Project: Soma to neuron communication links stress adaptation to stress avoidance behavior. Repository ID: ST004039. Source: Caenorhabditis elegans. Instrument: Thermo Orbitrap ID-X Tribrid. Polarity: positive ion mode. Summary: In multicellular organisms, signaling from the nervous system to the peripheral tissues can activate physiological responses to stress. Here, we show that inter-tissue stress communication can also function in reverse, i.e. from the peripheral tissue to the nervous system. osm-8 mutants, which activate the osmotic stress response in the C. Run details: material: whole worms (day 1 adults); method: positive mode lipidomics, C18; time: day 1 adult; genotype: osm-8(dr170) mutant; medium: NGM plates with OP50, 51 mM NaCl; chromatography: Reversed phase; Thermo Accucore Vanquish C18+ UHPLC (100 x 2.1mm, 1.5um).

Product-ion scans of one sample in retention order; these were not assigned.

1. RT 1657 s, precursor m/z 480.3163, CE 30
- 59.060 (92)
- 67.904 (77)
- 80.088 (78)
- 294.942 (100)

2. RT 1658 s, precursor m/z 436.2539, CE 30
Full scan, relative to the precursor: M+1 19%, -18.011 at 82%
- 71.175 (71)
- 99.044 (91)
- 197.563 (73)
- 244.494 (73)
- 271.708 (74)
- 339.925 (100)

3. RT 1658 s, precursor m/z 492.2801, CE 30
- 58.932 (63)
- 59.060 (85)
- 63.935 (53)
- 74.096 (69)
- 88.112 (100)
- 214.946 (50)
- 322.713 (53)
- 344.724 (65)

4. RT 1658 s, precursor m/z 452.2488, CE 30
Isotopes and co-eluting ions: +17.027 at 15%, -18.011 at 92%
- 56.225 (95)
- 57.683 (100)
- 66.152 (89)
- 83.049 (90)
- 213.912 (99)
- 237.409 (88)

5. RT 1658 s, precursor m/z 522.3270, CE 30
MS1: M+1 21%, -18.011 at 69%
- 88.112 (88)
- 97.065 (100)
- 99.045 (66)
- 123.081 (56)
- 261.819 (55)
- 416.164 (54)

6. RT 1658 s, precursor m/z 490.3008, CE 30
- 59.060 (46)
- 61.646 (33)
- 88.112 (100)
- 99.044 (36)
- 176.238 (31)

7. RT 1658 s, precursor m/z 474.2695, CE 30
- 67.921 (32)
- 77.419 (33)
- 79.560 (33)
- 88.112 (100)
- 168.078 (30)
- 298.379 (31)

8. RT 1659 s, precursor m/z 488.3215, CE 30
- 59.061 (55)
- 88.112 (100)
- 123.080 (52)
- 206.159 (55)
- 272.885 (62)

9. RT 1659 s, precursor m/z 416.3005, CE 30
- 52.194 (34)
- 66.079 (33)
- 88.112 (100)
- 92.587 (39)
- 93.706 (38)
- 174.623 (35)

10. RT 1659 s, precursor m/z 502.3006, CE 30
- 59.060 (46)
- 88.112 (100)
- 153.191 (39)
- 492.329 (49)

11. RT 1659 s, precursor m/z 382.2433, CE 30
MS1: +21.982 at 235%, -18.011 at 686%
- 78.938 (100)
- 119.281 (80)
- 120.069 (83)
- 158.357 (74)

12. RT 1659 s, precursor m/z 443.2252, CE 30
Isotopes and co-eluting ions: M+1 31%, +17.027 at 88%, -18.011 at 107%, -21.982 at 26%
- 51.800 (100)
- 53.664 (77)
- 75.156 (86)
- 84.524 (83)
- 86.438 (74)
- 88.111 (89)
- 88.213 (80)
- 93.110 (72)
- 111.167 (78)
- 111.436 (91)
- 122.594 (90)
- 436.894 (90)

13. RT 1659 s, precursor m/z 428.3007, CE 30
- 60.722 (63)
- 78.131 (62)
- 88.112 (100)
- 211.061 (64)

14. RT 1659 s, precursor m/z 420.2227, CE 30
- 99.044 (100)
- 113.059 (82)
- 115.076 (66)

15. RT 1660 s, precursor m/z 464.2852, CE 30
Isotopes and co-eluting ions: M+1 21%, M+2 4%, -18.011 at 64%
- 57.034 (53)
- 72.923 (64)
- 88.112 (87)
- 97.064 (100)
- 99.043 (67)
- 464.280 (58)

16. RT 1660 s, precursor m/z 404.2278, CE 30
- 59.061 (30)
- 59.085 (28)
- 88.112 (100)
- 285.238 (35)

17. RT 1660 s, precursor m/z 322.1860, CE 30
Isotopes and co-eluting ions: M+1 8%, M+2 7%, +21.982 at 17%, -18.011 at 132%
- 57.033 (70)
- 115.810 (100)
- 213.347 (69)

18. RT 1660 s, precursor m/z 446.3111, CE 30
- 59.060 (47)
- 65.929 (36)
- 88.112 (100)
- 89.027 (37)
- 97.065 (46)
- 285.345 (37)
- 430.206 (38)

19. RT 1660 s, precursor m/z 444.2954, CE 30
- 59.526 (42)
- 88.112 (100)
- 126.103 (45)
- 175.515 (38)
- 201.652 (37)

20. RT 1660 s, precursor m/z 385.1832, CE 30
- 88.112 (100)
- 97.064 (96)
- 123.080 (86)

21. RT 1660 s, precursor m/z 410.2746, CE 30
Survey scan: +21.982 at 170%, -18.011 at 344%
- 60.975 (92)
- 74.230 (92)
- 125.728 (100)
- 248.555 (86)
- 375.942 (87)

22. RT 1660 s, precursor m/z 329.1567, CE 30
- 76.985 (99)
- 195.797 (100)
- 229.753 (83)
- 329.157 (92)

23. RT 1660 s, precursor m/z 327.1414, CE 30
- 65.168 (100)
- 69.445 (92)
- 114.910 (98)
- 129.731 (86)
- 170.233 (88)

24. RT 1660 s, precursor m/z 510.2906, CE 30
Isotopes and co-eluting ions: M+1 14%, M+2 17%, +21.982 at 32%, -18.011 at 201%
- 68.706 (88)
- 94.060 (97)
- 228.674 (100)

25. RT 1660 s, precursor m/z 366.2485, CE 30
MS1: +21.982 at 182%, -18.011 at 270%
- 51.066 (100)
- 91.084 (79)
- 93.003 (85)
- 101.059 (96)
- 111.131 (87)
- 234.090 (84)

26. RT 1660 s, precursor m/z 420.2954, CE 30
- 59.060 (51)
- 66.947 (52)
- 97.065 (100)
- 99.044 (59)
- 113.059 (65)

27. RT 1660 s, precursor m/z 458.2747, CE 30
- 65.239 (33)
- 81.187 (32)
- 88.112 (100)
- 117.003 (34)
- 217.664 (41)

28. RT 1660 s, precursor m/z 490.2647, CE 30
- 57.961 (34)
- 74.097 (67)
- 88.112 (100)
- 112.970 (37)

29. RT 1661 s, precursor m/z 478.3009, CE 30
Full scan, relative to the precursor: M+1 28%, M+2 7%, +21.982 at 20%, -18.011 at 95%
- 59.060 (73)
- 80.901 (61)
- 88.102 (51)
- 88.112 (64)
- 97.065 (100)
- 99.044 (84)
- 229.921 (52)

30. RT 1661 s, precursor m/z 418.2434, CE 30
- 59.061 (100)
- 74.096 (89)
- 106.848 (48)
- 113.059 (78)
- 123.081 (51)
- 274.308 (48)
